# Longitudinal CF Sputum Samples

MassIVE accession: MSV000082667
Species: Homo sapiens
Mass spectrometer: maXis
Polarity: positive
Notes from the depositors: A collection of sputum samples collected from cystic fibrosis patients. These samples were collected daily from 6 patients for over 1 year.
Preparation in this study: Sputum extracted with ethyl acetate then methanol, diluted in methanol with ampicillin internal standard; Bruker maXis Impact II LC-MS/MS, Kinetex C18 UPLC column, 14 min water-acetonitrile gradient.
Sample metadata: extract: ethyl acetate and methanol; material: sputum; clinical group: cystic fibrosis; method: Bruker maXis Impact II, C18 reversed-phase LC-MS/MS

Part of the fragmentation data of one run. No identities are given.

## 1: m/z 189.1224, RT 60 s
86.0922 100
132.0990 59
143.1149 21
87.0957 7
133.1015 5
144.1211 4

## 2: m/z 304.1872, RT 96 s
159.1111 100
72.0754 18
114.0873 15
129.1002 9
86.0917 9
160.1140 7
110.0688 6
84.0765 5
132.0998 5
87.0505 4
118.0835 4
145.0958 4
120.0773 3
187.1076 3

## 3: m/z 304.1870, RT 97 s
159.1106 100
72.0762 29
110.0675 23
114.0863 18
86.0914 17
84.0752 17
120.0778 7
129.1015 6
84.0421 6
160.1158 6
132.0985 6
145.0938 6
187.1066 5
100.0713 5

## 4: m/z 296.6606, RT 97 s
120.0778 100
166.0845 53
84.0768 34
129.0994 29
84.0386 29
102.0523 17
86.0928 15
136.0588 12
147.1088 11
121.0837 11
231.1091 10
110.0664 9
130.0871 9
115.0439 9

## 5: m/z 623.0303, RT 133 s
623.0352 100
540.0085 86
558.0192 50
393.9706 42
475.9969 29
477.9885 23

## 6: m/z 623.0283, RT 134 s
623.0336 100
540.0092 82
558.0432 40
393.9719 38
475.9940 37
477.9924 35
208.9635 32

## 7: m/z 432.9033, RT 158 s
110.0677 100
84.0766 63
129.1002 53
86.0913 34
130.0814 23
102.0510 18
240.1341 18
189.0820 17
147.1125 17
256.0923 15
371.1583 15
213.0862 14
183.1113 14
143.1167 13

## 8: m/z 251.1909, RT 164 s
84.0757 100
129.0991 77
86.0915 52
225.1557 11
175.1179 11
70.0599 11
147.1115 10
130.1060 9
197.1667 9
85.0763 8
110.0660 8
136.0706 8
243.1700 8
120.0764 8

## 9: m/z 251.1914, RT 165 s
84.0766 100
129.0992 67
86.0920 45
175.1176 17
110.0685 14
147.1085 12
197.1591 12
85.0792 10
130.1000 9
70.0607 9
243.1684 7
101.1029 6
157.1026 6
130.0832 6

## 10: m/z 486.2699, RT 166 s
155.0798 100
127.0842 81
244.1292 58
129.0995 44
380.2293 40
70.0602 39
98.0559 37
126.0513 31
283.1779 29
110.0668 23
84.0758 23
195.1097 20
186.1214 20
84.0398 19

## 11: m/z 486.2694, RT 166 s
155.0787 100
127.0832 92
380.2286 68
244.1292 60
70.0599 52
283.1772 45
129.0990 43
98.0561 31
126.0506 28
186.1232 24
477.2848 23
195.1100 17
312.1808 14
156.0824 13

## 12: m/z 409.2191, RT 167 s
110.0678 100
129.1000 57
70.0601 42
84.0762 31
209.1014 30
127.0820 29
115.0830 28
213.1216 27
226.1187 27
120.0770 26
84.0387 25
166.0836 20
102.0522 19
254.1611 16

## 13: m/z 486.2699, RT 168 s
127.0833 100
155.0793 86
244.1294 57
380.2303 56
283.1766 53
70.0602 50
129.0993 38
126.0514 34
98.0563 28
186.1230 26
195.1119 21
167.1162 16
252.1352 16
147.0736 14

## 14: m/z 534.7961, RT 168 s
155.0789 100
127.0831 66
380.2328 42
244.1293 40
283.1779 30
129.0995 29
195.1110 28
70.0602 26
252.1322 20
84.0759 18
526.3009 18
98.0544 17
167.1152 16
126.0519 16

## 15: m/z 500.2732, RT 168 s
129.0987 100
240.1363 45
70.0597 23
369.1790 23
84.0406 19
500.2748 16
222.1217 15
286.1388 14
260.1978 14
243.1304 13
351.1656 13
195.1104 12
187.0696 12
129.0623 12

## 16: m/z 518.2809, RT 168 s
217.1171 100
187.1429 61
129.0984 36
215.1387 32
70.0603 23
286.1415 23
86.0932 19
102.0524 17
185.0905 17
187.1070 16
218.1212 14
110.0701 14
201.1247 14
304.1493 13

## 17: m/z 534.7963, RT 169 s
155.0798 100
127.0835 71
380.2295 46
70.0602 37
283.1779 35
244.1296 35
126.0521 33
129.0993 23
98.0558 22
195.1117 22
477.2847 21
252.1335 19
167.1161 13
526.2993 13

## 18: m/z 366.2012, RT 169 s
129.0988 100
136.0730 73
86.0919 55
84.0764 53
226.1185 49
102.0500 41
84.0395 41
209.0905 41
197.1266 40
110.0673 34
215.1388 23
155.0793 22
184.1050 22
120.0776 21

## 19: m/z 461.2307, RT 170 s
245.0791 100
129.0992 77
217.0818 65
199.0690 60
102.0511 51
173.0903 50
116.0681 47
86.0916 47
227.0667 35
84.0767 35
181.0569 31
110.0676 30
231.0965 29
84.0407 28

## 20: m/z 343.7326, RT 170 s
129.0991 100
110.0681 44
84.0755 23
86.0920 19
201.1213 11
118.0827 11
141.0998 11
175.1085 10
112.0822 10
120.0773 10
227.1117 10
72.0758 10
70.0594 9
102.0495 9

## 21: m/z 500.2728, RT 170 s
129.0981 100
240.1350 64
187.0704 46
244.0917 46
84.0753 40
110.0672 31
86.0926 25
222.1225 23
369.1775 21
159.0725 20
197.1260 19
70.0588 19
84.0390 17
129.0609 16

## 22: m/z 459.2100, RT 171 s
245.0764 100
217.0799 58
116.0663 48
199.0716 45
227.0641 42
129.0993 32
70.0606 29
86.0924 29
102.0496 28
173.0900 25
72.0755 24
215.1380 23
84.0760 21
110.0681 20

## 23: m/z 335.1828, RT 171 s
281.1240 100
84.0761 52
136.0735 45
110.0684 44
129.1012 33
264.0999 27
86.0921 26
235.1182 25
263.1160 25
188.0707 23
72.0753 22
120.0618 19
124.0842 18
102.0512 16

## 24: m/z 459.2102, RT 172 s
245.0766 100
217.0816 74
116.0675 56
199.0703 52
129.1000 41
227.0666 41
215.1391 39
102.0522 38
70.0600 34
181.0608 30
110.0670 27
84.0750 25
72.0758 24
173.0913 24

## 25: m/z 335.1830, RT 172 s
281.1248 100
110.0673 63
235.1196 42
129.0990 37
84.0747 36
188.0699 34
263.1116 30
136.0723 30
86.0915 27
72.0748 22
102.0512 18
320.1357 17
120.0621 16
70.0597 16

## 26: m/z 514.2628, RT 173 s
229.1541 100
110.0674 43
129.1002 39
309.1443 34
172.0714 34
217.1190 34
70.0604 28
86.0917 25
215.1386 25
187.1412 25
187.1060 23
102.0506 21
230.1527 19
231.0996 17

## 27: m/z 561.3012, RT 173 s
155.0795 100
407.2296 77
310.1780 70
213.1216 50
127.0840 45
252.1307 44
70.0607 30
129.0980 29
349.1874 25
110.0683 23
203.1006 21
195.1124 21
311.1801 20
244.1276 17

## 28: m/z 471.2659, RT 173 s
129.0992 100
127.0837 68
70.0599 66
86.0907 53
84.0755 53
110.0679 44
155.0786 43
380.2303 41
126.0526 32
244.1649 29
283.1783 26
116.0666 16
98.0556 16
102.0500 15

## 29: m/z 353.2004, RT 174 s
110.0670 100
129.0988 88
84.0760 81
86.0918 70
136.0736 55
120.0785 39
147.1099 23
70.0604 21
130.0827 20
102.0533 17
200.1355 16
314.1356 15
183.1098 13
234.1432 12

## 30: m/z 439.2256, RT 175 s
110.0674 100
215.1385 54
70.0596 41
72.0756 34
199.1072 20
227.1012 19
143.1154 19
221.1033 19
356.1447 18
267.1115 15
354.1725 13
136.0747 13
102.0515 12
396.1513 11

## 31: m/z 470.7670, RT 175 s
127.0836 100
155.0801 87
380.2296 57
129.0989 53
70.0599 40
283.1743 38
126.0516 32
195.1123 28
136.0725 25
86.0918 25
84.0776 23
252.1359 22
110.0688 22
186.1228 21

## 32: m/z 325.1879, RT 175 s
86.0916 100
129.0989 75
70.0598 70
84.0752 51
110.0681 32
199.1054 30
136.0718 27
213.1209 24
157.1072 21
227.1024 19
120.0768 19
112.0835 17
141.0990 16
115.0838 16

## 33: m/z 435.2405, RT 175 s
110.0677 100
203.1015 82
244.1656 67
215.1386 62
70.0603 42
129.0993 39
72.0753 37
84.0764 30
143.1153 29
231.0983 28
211.1429 28
140.0686 26
101.0670 25
183.1476 23

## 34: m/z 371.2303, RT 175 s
129.0991 100
84.0764 34
240.1339 18
86.0924 16
110.0679 13
130.1019 9
120.0774 8
371.2325 8
222.1248 7
70.0611 7
258.1478 6
101.1037 6
183.1092 5
130.0457 5

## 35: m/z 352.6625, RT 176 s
110.0668 100
120.0778 86
136.0726 76
275.1253 52
314.1349 28
202.1076 25
239.1128 23
84.0764 21
258.0980 20
138.0638 19
129.0987 19
247.1268 18
124.0660 16
165.0529 16

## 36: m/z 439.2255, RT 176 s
110.0673 100
215.1386 52
72.0755 36
70.0601 35
227.1018 26
143.1155 25
199.1066 24
356.1461 21
396.1513 20
221.1029 19
354.1725 18
267.1081 17
378.1429 12
424.1465 11

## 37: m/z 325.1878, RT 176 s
70.0595 100
86.0920 100
129.0997 51
84.0763 50
199.1059 26
141.0983 25
115.0833 24
268.1746 21
136.0731 20
269.1241 20
157.1322 19
102.0500 16
227.1043 15
112.0846 15

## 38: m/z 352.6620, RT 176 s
120.0779 100
110.0678 91
136.0728 50
275.1248 45
258.0967 34
314.1363 25
129.0995 20
165.0524 20
202.1082 17
247.1286 17
138.0641 14
239.1145 13
124.0657 12
86.0912 11

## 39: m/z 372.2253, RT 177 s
129.0991 100
84.0760 37
86.0907 24
240.1335 17
110.0673 15
158.0925 11
228.1352 10
229.1180 9
183.1108 9
136.0728 8
72.0758 8
113.0687 8
195.1131 8
141.0642 7

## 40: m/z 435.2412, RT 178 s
203.1019 100
244.1657 92
110.0676 74
231.0984 59
70.0607 49
140.0680 42
129.0993 42
102.0500 38
215.1385 37
325.1867 37
211.1413 34
183.1474 32
72.0753 30
358.2077 30

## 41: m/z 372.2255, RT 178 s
129.0992 100
84.0764 32
86.0923 16
240.1335 14
158.0905 11
110.0676 10
200.1393 9
136.0742 8
195.1098 8
130.1037 7
183.1111 7
228.1344 6
87.0509 6
120.0781 6

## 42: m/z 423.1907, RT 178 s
120.0773 100
129.0992 44
177.1013 43
143.0805 37
102.0525 31
84.0398 22
110.0683 21
201.0883 21
72.0758 19
166.0857 19
84.0759 17
191.0835 17
70.0601 16
205.0970 16

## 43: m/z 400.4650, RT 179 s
129.0995 100
70.0599 92
286.1505 76
86.0916 56
84.0757 53
203.1028 49
183.1488 46
84.0410 37
102.0519 35
110.0678 29
140.0676 28
209.0940 27
112.0811 26
155.0815 23

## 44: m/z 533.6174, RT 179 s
203.1026 100
231.0982 53
129.1004 49
155.0820 39
70.0596 34
136.0743 29
141.1002 29
102.0513 29
140.0686 28
110.0681 28
183.1488 27
127.0832 26
86.0930 26
380.2281 23

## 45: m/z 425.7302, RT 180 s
129.0995 100
120.0779 98
86.0923 69
136.0738 58
102.0499 56
177.1008 53
110.0674 47
84.0753 42
213.1231 39
70.0611 38
143.0790 34
183.1487 33
191.0848 32
72.0760 31

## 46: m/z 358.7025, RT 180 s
215.1392 100
86.0922 76
102.0503 58
197.1265 56
116.0671 44
84.0397 42
129.1002 36
70.0597 34
129.0618 27
269.1256 27
110.0672 26
84.0757 25
357.1896 24
120.0767 23

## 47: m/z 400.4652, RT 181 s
286.1516 100
70.0597 88
129.0990 80
84.0764 63
86.0920 57
84.0396 46
110.0680 45
159.0744 38
201.1210 32
102.0505 31
197.1272 31
203.1032 31
113.0663 29
183.1116 27

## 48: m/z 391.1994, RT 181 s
120.0777 100
165.1010 39
129.0985 29
86.0913 18
84.0396 15
70.0598 14
116.0663 13
242.0805 12
121.0815 12
226.1186 11
186.0891 9
84.0770 9
227.1040 9
110.0674 8

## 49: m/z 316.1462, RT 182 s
110.0678 100
173.1273 71
308.0990 61
86.0919 54
120.0779 48
129.0996 39
305.0875 26
72.0756 22
287.0791 14
236.0637 14
116.0666 14
190.0590 13
253.0919 13
112.0827 12

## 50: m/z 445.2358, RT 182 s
129.0992 100
131.0785 83
86.0918 53
84.0764 43
102.0501 39
110.0670 36
201.1221 29
226.1158 29
159.0759 25
215.1389 22
87.0501 22
209.0935 21
120.0763 19
229.1165 17

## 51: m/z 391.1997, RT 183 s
120.0777 100
129.0994 60
165.1014 54
86.0925 31
84.0761 27
116.0655 23
110.0654 22
226.1154 21
70.0592 16
227.1042 13
136.0726 12
186.1233 12
131.0778 11
175.0908 11

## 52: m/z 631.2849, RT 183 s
110.0672 100
367.1375 49
129.0999 28
86.0916 25
285.1328 21
349.1262 19
253.0957 18
136.0715 16
628.3501 14
84.0396 12
127.0828 12
273.1340 12
186.1232 12
215.1375 11

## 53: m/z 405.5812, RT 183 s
84.0762 100
129.0992 94
86.0915 88
70.0601 56
203.1013 41
120.0764 38
136.0733 33
110.0680 29
197.1633 24
177.1031 16
112.0830 15
286.1496 14
84.0399 13
72.0759 12

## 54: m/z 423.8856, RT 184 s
110.0671 100
86.0908 64
129.0991 58
84.0771 50
136.0739 38
113.0672 28
150.0565 26
70.0599 25
120.0772 25
213.1217 24
226.1204 17
102.0517 15
159.0770 15
130.0981 13

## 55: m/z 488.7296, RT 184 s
120.0777 100
86.0922 51
129.0992 49
215.1369 40
229.1171 39
183.1133 22
70.0592 22
102.0509 20
110.0671 19
229.1540 18
243.1332 18
201.1231 17
343.2075 17
255.1435 16

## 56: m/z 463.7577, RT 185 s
215.1384 100
86.0922 48
129.0989 44
110.0670 41
70.0601 40
84.0759 27
174.0858 26
136.0732 25
120.0785 23
173.1285 22
84.0393 18
202.0807 17
184.0710 17
72.0763 17

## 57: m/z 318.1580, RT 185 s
173.1269 100
86.0918 79
129.0992 53
159.1113 29
84.0760 29
110.0679 19
120.0775 18
84.0395 11
128.1032 10
171.0749 10
87.0505 9
240.1363 8
136.0717 8
174.1287 7

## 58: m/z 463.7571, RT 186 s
215.1387 100
86.0922 52
129.0986 39
70.0598 37
174.0860 25
120.0773 21
136.0734 21
201.0868 19
340.1641 18
173.1262 17
84.0758 17
202.0855 16
110.0676 15
102.0508 15

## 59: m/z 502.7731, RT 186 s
187.1063 100
157.1321 56
86.0919 54
101.0668 45
185.1629 44
299.1709 32
213.1582 26
185.1286 23
129.0989 22
313.1884 21
84.0397 21
182.0908 20
118.0820 19
70.0601 18

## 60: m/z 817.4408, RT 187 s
817.4385 100
215.1374 9
229.1225 8
570.2471 7
718.3629 7
266.1132 6
173.0956 6
129.0996 6
187.1061 5
204.0836 5
340.1588 5
441.2088 5
84.0405 5
138.0554 4
